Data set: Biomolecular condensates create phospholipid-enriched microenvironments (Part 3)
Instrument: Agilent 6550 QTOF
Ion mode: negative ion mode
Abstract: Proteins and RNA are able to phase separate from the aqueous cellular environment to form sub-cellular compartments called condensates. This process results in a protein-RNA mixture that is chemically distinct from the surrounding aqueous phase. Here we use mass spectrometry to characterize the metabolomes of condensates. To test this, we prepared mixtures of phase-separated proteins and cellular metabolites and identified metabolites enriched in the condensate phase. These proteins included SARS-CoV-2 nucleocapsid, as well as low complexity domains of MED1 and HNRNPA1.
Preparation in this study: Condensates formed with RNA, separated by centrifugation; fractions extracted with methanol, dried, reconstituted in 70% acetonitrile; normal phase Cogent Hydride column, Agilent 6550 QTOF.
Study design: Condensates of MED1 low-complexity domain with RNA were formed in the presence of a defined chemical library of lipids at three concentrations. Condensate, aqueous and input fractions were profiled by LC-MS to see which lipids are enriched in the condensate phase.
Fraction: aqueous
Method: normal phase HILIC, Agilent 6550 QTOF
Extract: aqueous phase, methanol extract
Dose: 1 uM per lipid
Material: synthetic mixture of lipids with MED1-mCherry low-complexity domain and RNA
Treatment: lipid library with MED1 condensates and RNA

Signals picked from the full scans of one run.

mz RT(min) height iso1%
131.072 19.29 4.5e3 -
144.993 19.30 1.4e4 -
354.945 19.30 1.3e4 -
130.945 19.30 1.1e4 -
197.155 19.30 1.0e4 -
129.056 19.32 1.5e4 -
199.134 19.32 1.0e4 -
368.963 19.32 8.4e3 -
315.930 19.32 7.5e3 -
72.993 19.32 6.6e3 -
182.984 19.32 5.9e3 -
364.890 19.32 5.1e3 -
303.011 19.32 4.3e3 -
68.996 19.34 2.3e4 -
235.953 19.34 1.9e4 -
115.921 19.34 1.7e4 -
162.983 19.34 1.4e4 -
227.129 19.34 1.1e4 -
159.066 19.34 7.4e3 -
276.969 19.35 3.2e4 19
171.139 19.35 1.1e4 -
288.909 19.35 1.0e4 -
215.005 19.35 8.5e3 -
142.995 19.35 6.3e3 -
214.969 19.35 6.1e3 -
211.098 19.35 5.7e3 -
185.155 19.35 5.3e3 -
499.150 19.35 5.1e3 -
379.252 19.35 4.9e3 -
281.174 19.35 4.4e3 -
131.035 19.37 3.3e4 -
286.912 19.37 2.0e4 -
275.165 19.37 2.0e4 -
73.029 19.37 1.6e4 -
227.202 19.37 1.4e4 -
561.112 19.37 1.2e4 36
130.995 19.37 7.4e3 -
326.991 19.37 6.9e3 -
373.063 19.37 4.9e3 -
169.964 19.37 4.9e3 -
156.003 19.38 2.6e4 -
251.093 19.38 2.5e4 -
269.139 19.38 2.1e4 -
226.989 19.38 1.2e4 -
152.007 19.38 1.1e4 -
167.071 19.38 6.8e3 -
545.117 19.38 6.6e3 -
437.023 19.38 6.3e3 -
249.973 19.38 5.5e3 -
361.043 19.38 4.3e3 -
242.148 19.40 2.1e4 -
244.984 19.40 1.7e4 -
95.980 19.40 1.5e4 -
255.161 19.40 1.2e4 -
247.940 19.40 1.1e4 -
202.989 19.40 1.0e4 -
183.033 19.40 7.2e3 -
312.901 19.40 7.2e3 -
351.221 19.40 6.7e3 -
306.908 19.40 5.3e3 -
300.968 19.40 4.6e3 -
247.997 19.40 4.1e3 -
287.951 19.40 3.8e3 -
467.141 19.42 3.3e4 31
481.155 19.42 1.2e4 36
155.948 19.42 1.1e4 -
129.019 19.42 7.7e3 -
209.934 19.42 6.6e3 -
284.268 19.42 5.8e3 -
430.835 19.42 5.5e3 -
227.040 19.42 5.0e3 -
276.169 19.42 4.6e3 -
497.151 19.43 3.0e4 33
359.046 19.43 2.3e4 24
237.113 19.43 2.3e4 -
234.922 19.43 1.9e4 -
116.928 19.43 1.9e4 -
260.956 19.43 1.5e4 -
339.182 19.43 9.7e3 -
115.076 19.43 6.9e3 -
132.924 19.43 5.8e3 -
178.998 19.43 5.3e3 -
213.113 19.43 5.0e3 -
133.014 19.43 4.1e3 -
168.964 19.45 3.7e4 -
210.932 19.45 2.5e4 -
227.092 19.45 1.5e4 -
980.016 19.45 9.4e3 -
195.139 19.45 8.8e3 -
213.186 19.45 8.6e3 -
139.996 19.45 6.8e3 -
737.047 19.45 5.9e3 -
269.102 19.45 5.8e3 -
347.066 19.45 5.5e3 -
352.858 19.45 5.3e3 -
238.981 19.45 5.1e3 -
235.134 19.45 4.9e3 -
199.010 19.45 4.6e3 -
531.977 19.45 4.1e3 -
127.076 19.47 3.4e4 -
325.168 19.47 1.6e4 -
121.031 19.47 1.5e4 -
199.098 19.47 1.3e4 -
247.170 19.47 1.2e4 -
75.009 19.47 8.2e3 -
253.108 19.47 5.9e3 -
224.948 19.47 5.6e3 -
324.919 19.47 5.4e3 -
341.097 19.47 5.1e3 -
493.078 19.47 4.9e3 -
261.009 19.47 4.4e3 -
230.989 19.47 4.3e3 -
192.991 19.47 4.1e3 -
246.994 19.48 2.0e4 -
153.056 19.48 1.8e4 -
119.035 19.48 1.6e4 -
143.072 19.48 7.7e3 -
281.070 19.48 7.4e3 -
237.147 19.48 7.0e3 -
374.894 19.48 6.7e3 -
417.073 19.48 6.2e3 -
469.139 19.48 6.2e3 -
235.005 19.48 6.0e3 -
376.986 19.48 5.6e3 -
297.279 19.48 5.4e3 -
263.165 19.48 5.0e3 -
235.162 19.48 4.5e3 -
314.928 19.50 2.6e4 -
281.103 19.50 2.0e4 -
168.989 19.50 1.7e4 -
34.968 19.50 7.4e3 -
120.960 19.50 6.8e3 -
403.178 19.50 6.4e3 -
179.071 19.50 6.0e3 -
186.085 19.52 1.1e4 -
170.083 19.52 1.0e4 -
389.165 19.52 9.1e3 -
302.930 19.52 7.2e3 -
455.001 19.52 6.3e3 -
283.118 19.52 6.1e3 -
474.849 19.52 5.8e3 -
274.935 19.52 5.5e3 -
370.868 19.53 1.7e4 -
367.212 19.53 1.3e4 -
272.088 19.53 1.1e4 -
328.084 19.53 9.9e3 -
277.145 19.53 9.6e3 -
118.993 19.53 8.4e3 -
306.962 19.53 8.1e3 -
132.032 19.53 7.8e3 -
249.185 19.53 6.3e3 -
157.001 19.55 1.8e4 -
311.176 19.55 1.6e4 -
269.249 19.55 1.2e4 -
294.890 19.55 9.4e3 -
120.976 19.55 9.3e3 -
156.946 19.55 8.3e3 -
279.160 19.55 7.0e3 -
326.030 19.55 6.7e3 -
294.179 19.57 3.6e4 19
307.191 19.57 2.9e4 -
340.001 19.57 2.7e4 -
257.139 19.58 1.2e4 -
453.998 19.60 2.7e4 -
304.115 19.60 1.4e4 -
468.014 19.60 1.2e4 -
346.001 19.60 1.1e4 -
396.870 19.60 9.5e3 -
136.992 19.62 1.7e4 -
265.144 19.62 1.4e4 -
295.156 19.62 1.1e4 -
324.190 19.63 1.7e4 -
293.891 19.63 1.2e4 -
419.174 19.65 1.7e4 -
156.029 19.67 1.3e4 -
342.000 19.71 2.9e4 -
215.067 19.71 1.9e4 -
316.045 19.73 3.7e4 -
145.540 19.86 3.5e4 -
289.269 19.93 2.3e4 -
261.073 20.03 2.0e4 -
308.107 20.03 2.0e4 -
260.919 20.11 1.9e4 -
234.923 20.20 1.9e4 -
307.191 20.34 2.7e4 -
351.050 20.62 2.7e4 -
453.998 20.62 2.1e4 -
288.950 20.64 2.4e4 -
369.060 20.72 2.0e4 -
289.274 20.79 3.1e4 -
251.129 20.79 2.0e4 -
308.107 21.12 1.9e4 -
356.007 21.22 2.1e4 -
307.191 21.27 1.8e4 -
76.970 21.30 2.3e4 -
289.274 21.34 3.0e4 -
307.191 21.75 2.0e4 -
168.965 21.98 1.7e4 -
345.999 22.05 3.6e4 -
303.183 22.11 1.5e4 -
303.188 22.36 1.4e4 -
236.142 22.51 1.4e4 -
136.991 22.53 1.7e4 -
157.001 22.53 1.5e4 -
232.979 22.58 2.4e4 -
187.974 22.58 1.6e4 -
123.012 22.59 2.3e4 -
269.139 22.61 1.5e4 -
137.992 22.61 1.5e4 -
306.961 22.68 1.3e4 -
152.007 22.69 1.3e4 -
233.079 22.71 1.5e4 -
366.927 22.73 1.6e4 -
361.898 22.73 1.5e4 -
286.954 22.76 3.6e4 -
285.989 22.76 1.6e4 -
666.831 22.77 2.1e4 -
453.892 22.77 1.9e4 -
248.938 22.81 1.6e4 -
233.925 22.82 3.6e4 -
290.948 22.82 3.4e4 -
362.895 22.82 3.1e4 -
378.913 22.82 2.4e4 -
543.850 22.82 2.4e4 -
365.930 22.82 2.1e4 -
665.834 22.82 1.7e4 -
693.828 22.82 1.7e4 -
562.857 22.84 3.2e4 -
396.867 22.84 2.6e4 -
561.860 22.84 2.1e4 -
324.190 22.84 1.4e4 -
247.940 22.86 1.7e4 -
482.886 22.88 2.9e4 -
198.955 22.88 2.9e4 -
602.869 22.88 2.0e4 -
68.996 22.88 1.4e4 -
271.940 22.89 3.4e4 -
497.898 22.89 2.8e4 -
590.852 22.89 2.2e4 -
586.859 22.89 2.1e4 -
363.933 22.89 2.1e4 -
275.935 22.89 1.7e4 -
544.847 22.91 3.6e4 -
273.937 22.91 2.9e4 -
274.934 22.91 2.5e4 -
312.903 22.91 1.5e4 -
406.902 22.91 1.4e4 -
234.923 22.92 3.0e4 -
499.894 22.92 1.8e4 -
407.940 22.92 1.6e4 -
563.857 22.92 1.5e4 -
378.943 22.92 1.4e4 -
408.937 22.94 3.3e4 -
396.919 22.94 2.7e4 -
691.830 22.96 2.5e4 -
260.956 22.96 2.2e4 -
294.890 22.96 1.6e4 -
442.871 22.97 2.7e4 -
545.847 22.97 1.8e4 -
648.822 22.97 1.6e4 -
285.989 22.99 2.2e4 -
293.891 22.99 2.1e4 -
692.828 23.01 2.8e4 -
419.174 23.01 1.6e4 -
453.998 23.02 2.9e4 -
301.932 23.02 2.7e4 -
315.948 23.02 2.1e4 -
311.902 23.02 1.6e4 -
486.053 23.02 1.5e4 -
275.165 23.04 1.6e4 -
303.191 23.06 2.2e4 -
424.912 23.06 1.7e4 -
454.888 23.07 3.4e4 -
212.971 23.11 3.2e4 -
381.977 23.11 1.5e4 -
488.052 23.14 1.5e4 -
320.118 23.17 2.7e4 -
330.919 23.17 2.2e4 -
1034.991 23.17 1.8e4 -
303.929 23.19 1.7e4 -
313.055 23.32 1.6e4 -
275.165 23.34 1.8e4 -
303.192 23.54 2.5e4 -
1034.990 23.54 1.6e4 -
308.107 23.64 3.4e4 -
303.187 23.80 2.5e4 -
233.080 23.82 3.1e4 -
261.109 23.82 2.7e4 -
76.970 23.92 1.7e4 -
262.069 24.25 2.1e4 -
145.039 24.26 2.2e4 -
153.056 24.28 1.2e4 -
261.073 24.40 1.3e4 -
120.977 24.53 1.2e4 -
247.094 24.61 3.2e4 -
373.009 24.66 1.4e4 -
137.992 24.83 1.7e4 -
289.265 24.84 1.5e4 -
152.007 25.04 1.9e4 -
120.977 25.04 1.2e4 -
145.040 25.21 1.0e4 -
251.095 25.29 9.6e3 -
391.007 25.31 9.2e3 -
167.019 25.32 1.6e4 -
256.978 25.36 1.1e4 -
134.993 25.37 9.1e3 -
261.109 25.37 8.7e3 -
300.985 25.41 7.9e3 -
156.997 25.42 8.0e3 -
405.023 25.49 1.7e4 -
335.047 25.50 2.5e4 -
145.042 25.52 7.2e3 -
349.063 25.54 1.8e4 -
88.988 25.55 5.7e3 -
357.029 25.57 1.3e4 -
707.098 25.57 5.8e3 -
164.985 25.60 3.3e4 -
136.992 25.60 5.4e3 -
325.986 25.62 5.1e3 -
165.985 25.62 5.1e3 -
179.000 25.64 3.1e4 -
142.020 25.64 3.1e4 -
61.017 25.64 1.4e4 -
145.038 25.64 7.0e3 -
405.158 25.64 4.4e3 -
254.995 25.65 6.7e3 -
177.007 25.65 5.9e3 -
178.004 25.67 1.5e4 -
143.023 25.67 7.6e3 -
210.988 25.67 7.3e3 -
298.008 25.67 4.4e3 -
163.988 25.69 1.9e4 -
641.153 25.69 8.0e3 -
209.992 25.69 7.6e3 -
308.999 25.69 5.7e3 -
311.969 25.69 5.5e3 -
431.065 25.69 4.1e3 -
449.166 25.70 5.7e3 -
627.137 25.70 5.5e3 -
277.999 25.70 4.8e3 -
154.008 25.70 3.5e3 -
243.989 25.70 3.0e3 -
339.018 25.72 6.7e3 -
299.003 25.72 4.5e3 -
287.016 25.72 3.4e3 -
297.006 25.74 1.9e4 -
295.012 25.74 1.1e4 -
338.021 25.74 3.4e3 -
208.992 25.75 2.2e4 -
296.009 25.75 2.0e4 -
391.173 25.75 6.9e3 -
370.991 25.75 4.0e3 -
207.031 25.75 3.6e3 -
403.016 25.75 3.2e3 -
252.998 25.77 2.1e4 27
192.029 25.77 1.3e4 -
206.999 25.77 6.0e3 -
278.995 25.77 4.9e3 -
372.166 25.77 3.5e3 -
34.968 25.77 3.3e3 -
118.035 25.79 5.3e3 -
356.171 25.79 4.9e3 -
204.944 25.79 3.6e3 -
282.018 25.79 3.6e3 -
255.059 25.79 3.1e3 -
252.003 25.80 1.8e4 -
309.027 25.80 1.7e4 -
207.995 25.80 1.4e4 -
353.033 25.80 9.2e3 -
251.007 25.80 7.6e3 -
293.014 25.80 5.2e3 -
455.007 25.80 3.8e3 -
447.039 25.80 3.3e3 -
723.072 25.80 3.3e3 -
161.936 25.80 3.1e3 -
267.014 25.82 3.5e4 20
310.024 25.82 3.5e4 -
311.021 25.82 3.0e4 19
266.017 25.82 3.0e4 -
354.031 25.82 1.2e4 -
355.027 25.82 9.2e3 -
225.003 25.82 8.0e3 -
269.007 25.82 7.6e3 -
295.181 25.82 5.9e3 -
352.030 25.82 3.8e3 -
283.013 25.82 3.7e3 -
336.021 25.82 3.1e3 -
223.013 25.84 2.1e4 -
308.035 25.84 5.6e3 -
463.181 25.84 4.9e3 -
257.104 25.84 3.0e3 -
233.043 25.85 2.4e4 -
222.011 25.85 1.6e4 -
321.002 25.85 4.4e3 -
323.002 25.85 3.6e3 -
235.041 25.87 9.8e3 -
224.008 25.87 7.2e3 -
193.032 25.89 3.1e4 -
236.041 25.89 1.3e4 -
679.108 25.89 6.5e3 -
